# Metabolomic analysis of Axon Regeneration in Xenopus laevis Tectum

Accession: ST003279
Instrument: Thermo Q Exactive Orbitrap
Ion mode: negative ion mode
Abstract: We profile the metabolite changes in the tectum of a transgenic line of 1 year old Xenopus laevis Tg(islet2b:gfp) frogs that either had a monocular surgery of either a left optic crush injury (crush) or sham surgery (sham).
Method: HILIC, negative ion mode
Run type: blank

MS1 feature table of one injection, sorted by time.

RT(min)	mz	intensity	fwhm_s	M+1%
12.00	255.822	1.1e4	6	-
12.00	286.081	8.0e3	19	-
12.00	188.897	4.4e3	6	-
12.00	190.894	2.9e3	6	-
12.00	789.558	8.9e2	20	-
12.00	87.725	8.4e2	26	-
12.03	102.956	9.3e3	6	-
12.03	128.959	7.9e3	13	-
12.03	91.003	7.0e3	8	-
12.03	92.927	4.9e3	8	-
12.03	94.924	4.0e3	11	-
12.03	162.834	1.6e3	14	-
12.03	88.003	1.5e3	6	-
12.03	203.799	1.4e3	17	-
12.03	169.928	1.1e3	32	-
12.03	91.876	5.8e2	41	-
12.08	180.899	6.5e3	6	-
12.08	344.979	3.9e3	34	-
12.08	294.982	1.8e3	43	-
12.08	136.909	1.6e3	11	-
12.08	277.131	1.1e3	60	-
12.08	263.115	1.1e3	27	-
12.08	232.915	8.4e2	18	-
12.08	217.865	7.4e2	14	-
12.08	87.732	5.2e2	14	-
12.14	87.731	5.9e2	11	-
12.16	189.858	1.8e4	5	-
12.16	180.972	1.3e4	6	-
12.16	242.944	3.1e3	26	-
12.16	126.880	2.5e3	8	-
12.16	384.936	1.6e3	18	-
12.16	168.875	1.3e3	26	-
12.16	156.056	1.1e3	20	-
12.16	129.018	5.3e2	21	-
12.24	92.006	1.7e4	10	-
12.24	82.971	1.7e4	9	-
12.24	128.959	8.8e3	9	-
12.24	93.007	6.3e3	10	-
12.24	119.034	5.9e3	8	-
12.24	92.927	4.7e3	7	-
